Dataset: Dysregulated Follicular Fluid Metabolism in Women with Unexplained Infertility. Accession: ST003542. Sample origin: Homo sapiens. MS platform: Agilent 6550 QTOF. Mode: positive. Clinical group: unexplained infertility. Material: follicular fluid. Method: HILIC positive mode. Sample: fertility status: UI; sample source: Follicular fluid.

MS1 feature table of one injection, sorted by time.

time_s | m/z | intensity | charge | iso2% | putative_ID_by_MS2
348 | 241.1522 | 3.4e4 | - | - |
348 | 334.1761 | 1.1e4 | - | - |
348 | 419.2712 | 1.1e4 | - | - |
352 | 370.4129 | 4.2e5 | 1 | - |
352 | 218.1367 | 2.8e5 | - | - |
352 | 296.3286 | 4.0e4 | - | - |
352 | 410.4431 | 1.6e4 | - | - |
352 | 384.4274 | 1.3e4 | - | - |
356 | 140.0669 | 1.0e6 | 1 | - |
356 | 257.1448 | 1.1e5 | 1 | - |
356 | 363.2000 | 2.1e4 | - | - |
360 | 906.8188 | 1.3e4 | 1 | - |
365 | 566.8838 | 1.3e4 | - | - |
365 | 974.8065 | 1.2e4 | - | - |
370 | 430.9100 | 2.9e4 | - | - |
370 | 498.8968 | 1.4e4 | - | - |
370 | 838.8320 | 1.4e4 | 1 | - |
370 | 770.8451 | 1.3e4 | 1 | - |
375 | 226.9495 | 9.7e4 | 1 | - |
375 | 158.9624 | 4.5e4 | - | - |
375 | 362.9233 | 2.6e4 | 1 | - |
375 | 634.8708 | 1.4e4 | 1 | - |
380 | 176.0636 | 1.4e4 | - | - |
386 | 215.0983 | 5.8e4 | 1 | - |
386 | 520.3199 | 1.5e4 | - | - |
386 | 591.3572 | 1.0e4 | - | - |
386 | 369.3029 | 9.7e3 | - | - |
391 | 204.1214 | 1.3e6 | 1 | 1 |
391 | 164.9281 | 4.5e4 | - | - |
391 | 226.1027 | 2.3e4 | - | - |
391 | 186.9096 | 1.9e4 | - | - |
391 | 145.0477 | 1.7e4 | - | - |
391 | 449.2838 | 1.6e4 | - | - |
391 | 427.3025 | 1.5e4 | - | - |
391 | 541.3796 | 1.3e4 | - | - |
391 | 283.2199 | 1.3e4 | - | - |
391 | 167.0296 | 1.1e4 | - | - |
391 | 498.3391 | 1.1e4 | 1 | - |
391 | 326.2614 | 1.1e4 | - | - |
391 | 470.3437 | 1.0e4 | - | - |
396 | 363.2014 | 2.0e4 | - | - |
396 | 364.1894 | 1.0e4 | - | - |
396 | 406.2425 | 9.7e3 | - | - |
399 | 305.1113 | 1.3e5 | 1 | 4 |
399 | 234.0745 | 8.2e4 | - | - |
399 | 162.0482 | 8.2e4 | - | - |
399 | 160.0325 | 7.3e4 | - | - |
399 | 188.1737 | 6.4e4 | 1 | - |
399 | 348.1531 | 4.2e4 | 1 | - |
399 | 350.1711 | 3.7e4 | 1 | - |
399 | 419.1903 | 3.6e4 | 1 | - |
399 | 405.2117 | 3.5e4 | 1 | - |
399 | 322.1759 | 3.1e4 | 1 | - |
399 | 336.1557 | 2.8e4 | 1 | - |
399 | 319.1273 | 2.0e4 | 1 | - |
399 | 283.1293 | 1.8e4 | - | - |
399 | 246.0918 | 1.7e4 | - | - |
399 | 421.2076 | 1.7e4 | 1 | - |
399 | 171.1487 | 1.7e4 | - | - |
399 | 448.2540 | 1.6e4 | 1 | - |
399 | 436.2540 | 1.3e4 | - | - |
399 | 360.1530 | 1.2e4 | - | - |
399 | 407.1935 | 1.2e4 | - | - |
399 | 445.2048 | 1.2e4 | - | - |
399 | 390.1631 | 1.2e4 | - | - |
399 | 199.1524 | 1.1e4 | - | - |
399 | 433.2062 | 1.1e4 | - | - |
399 | 202.0664 | 1.0e4 | - | - |
399 | 339.2048 | 9.9e3 | - | - |
403 | 116.0694 | 1.0e5 | 1 | - |
403 | 203.0507 | 8.0e4 | - | - |
403 | 245.0723 | 5.8e4 | - | - |
403 | 376.1479 | 5.4e4 | 1 | - |
403 | 288.1027 | 3.8e4 | - | - |
403 | 476.2480 | 2.9e4 | 1 | - |
403 | 308.1609 | 2.8e4 | - | - |
403 | 212.0927 | 2.6e4 | - | - |
403 | 474.2316 | 2.4e4 | 1 | - |
403 | 393.2121 | 2.3e4 | 1 | - |
403 | 379.1977 | 2.2e4 | 1 | - |
403 | 350.2252 | 2.2e4 | - | - |
403 | 490.2271 | 2.1e4 | 1 | - |
403 | 431.1898 | 1.9e4 | 1 | - |
403 | 422.2396 | 1.6e4 | - | - |
403 | 519.2897 | 1.5e4 | - | - |
403 | 507.2906 | 1.2e4 | 1 | - |
403 | 488.2472 | 1.1e4 | - | - |
403 | 477.2795 | 1.1e4 | - | - |
403 | 559.2839 | 1.0e4 | - | - |
407 | 225.1298 | 5.0e4 | 1 | - |
407 | 434.2377 | 2.6e4 | - | - |
407 | 324.1917 | 2.2e4 | 1 | - |
407 | 547.2845 | 2.1e4 | - | - |
407 | 454.2657 | 1.9e4 | 1 | - |
407 | 447.1849 | 1.9e4 | 1 | - |
407 | 545.2689 | 1.7e4 | 1 | - |
407 | 452.2498 | 1.7e4 | 1 | - |
407 | 226.0429 | 1.5e4 | - | - |
407 | 493.2768 | 1.4e4 | - | - |
407 | 464.2486 | 1.4e4 | - | - |
407 | 561.2647 | 1.3e4 | - | - |
407 | 395.2294 | 1.2e4 | 1 | - |
407 | 403.1951 | 1.2e4 | - | - |
407 | 326.1721 | 1.2e4 | - | - |
407 | 531.2892 | 1.1e4 | 1 | - |
407 | 602.3254 | 1.1e4 | - | - |
407 | 616.3067 | 1.1e4 | 1 | - |
407 | 450.2357 | 1.1e4 | - | - |
407 | 564.3146 | 1.0e4 | 1 | - |
407 | 466.2668 | 9.8e3 | - | - |
407 | 632.3024 | 9.7e3 | - | - |
410 | 320.1591 | 1.7e5 | 1 | - |
410 | 203.1484 | 1.4e5 | - | - |
410 | 391.1956 | 1.2e5 | 1 | - |
410 | 462.2324 | 9.6e4 | 1 | - |
410 | 369.2134 | 8.6e4 | 1 | 6 |
410 | 298.1768 | 7.3e4 | 1 | - |
410 | 533.2690 | 6.7e4 | 1 | - |
410 | 440.2499 | 5.3e4 | 1 | 6 |
410 | 604.3066 | 3.3e4 | 1 | 15 |
410 | 505.2742 | 2.9e4 | 1 | - |
410 | 576.3106 | 2.8e4 | 1 | - |
410 | 511.2871 | 2.6e4 | 1 | 13 |
410 | 517.2735 | 2.4e4 | 1 | - |
410 | 143.0800 | 2.2e4 | - | - |
410 | 647.3482 | 2.2e4 | 1 | - |
410 | 383.2291 | 2.0e4 | 1 | - |
410 | 588.3098 | 2.0e4 | 1 | - |
410 | 495.2916 | 1.9e4 | 1 | - |
410 | 446.2371 | 1.9e4 | 1 | - |
410 | 424.2546 | 1.8e4 | 1 | - |
410 | 675.3437 | 1.6e4 | 1 | - |
410 | 236.0621 | 1.6e4 | - | - |
410 | 618.3209 | 1.5e4 | - | - |
410 | 525.3023 | 1.4e4 | - | - |
410 | 718.3846 | 1.4e4 | 1 | - |
410 | 659.3471 | 1.3e4 | 1 | - |
410 | 509.3064 | 1.3e4 | 1 | - |
410 | 590.3262 | 1.3e4 | - | - |
410 | 566.3284 | 1.2e4 | 1 | - |
410 | 548.3143 | 1.2e4 | - | - |
410 | 661.3626 | 1.2e4 | - | - |
410 | 580.3438 | 1.1e4 | - | - |
410 | 619.3507 | 1.1e4 | 1 | - |
410 | 673.3619 | 1.0e4 | - | - |
414 | 194.1154 | 1.4e4 | - | - |
414 | 102.1265 | 1.4e4 | - | - |
414 | 316.1337 | 1.3e4 | - | - |
418 | 184.0927 | 4.6e5 | 1 | - |
418 | 102.0903 | 9.6e4 | - | - |
418 | 125.0194 | 7.4e4 | - | - |
418 | 103.0376 | 5.7e4 | - | - |
418 | 323.2144 | 3.0e4 | - | - |
418 | 276.1414 | 1.5e4 | - | - |
422 | 162.1128 | 1.3e7 | 1 | 1 | C7H16NO3+
422 | 160.1317 | 1.7e5 | - | - |
425 | 132.0756 | 8.4e5 | 1 | - |
425 | 229.1530 | 4.1e5 | 1 | - |
425 | 136.0465 | 5.6e4 | - | - |
425 | 154.0570 | 3.3e4 | - | - |
425 | 241.1525 | 2.9e4 | 1 | - |
425 | 357.2466 | 1.4e4 | - | - |
425 | 188.1040 | 1.2e4 | - | - |
425 | 597.3682 | 1.0e4 | 1 | - |
429 | 175.1178 | 1.2e6 | 1 | 1 |
429 | 146.1163 | 4.8e5 | - | - |
429 | 189.1580 | 1.0e5 | 1 | - |
429 | 189.1329 | 7.7e4 | 1 | 7 |
429 | 158.0907 | 2.8e4 | 1 | - |
429 | 483.2919 | 2.2e4 | 1 | - |
429 | 188.1373 | 2.2e4 | - | - |
429 | 144.1020 | 1.8e4 | - | - |
429 | 164.0277 | 1.8e4 | - | - |
429 | 412.2550 | 1.7e4 | 1 | - |
429 | 333.1060 | 1.7e4 | - | - |
429 | 554.3286 | 1.6e4 | 1 | - |
429 | 341.2188 | 1.2e4 | 1 | - |
429 | 625.3661 | 1.1e4 | 1 | - |
429 | 205.1522 | 1.0e4 | - | - |
429 | 582.3264 | 1.0e4 | 1 | - |
429 | 497.3065 | 9.8e3 | 1 | - |
429 | 526.3311 | 9.8e3 | 1 | - |
433 | 129.0645 | 1.9e5 | - | - |
433 | 235.0591 | 1.8e5 | 1 | 4 |
433 | 212.0927 | 3.5e4 | - | - |
433 | 249.0744 | 3.2e4 | 1 | - |
433 | 609.2754 | 1.8e4 | - | - |
433 | 326.1719 | 1.6e4 | - | - |
433 | 255.1352 | 1.5e4 | 1 | - |
433 | 146.0912 | 1.3e4 | - | - |
433 | 281.1489 | 1.3e4 | - | - |
433 | 397.2087 | 1.3e4 | 1 | - |
433 | 262.0698 | 1.1e4 | - | - |
433 | 192.0725 | 1.1e4 | - | - |
433 | 149.0169 | 1.1e4 | - | - |
437 | 158.1164 | 1.2e6 | 1 | - |
437 | 262.1263 | 1.1e5 | 1 | - |
437 | 124.0857 | 6.1e4 | 1 | - |
437 | 280.1362 | 5.4e4 | - | - | C11H22NO7+
437 | 141.0894 | 5.0e4 | - | - |
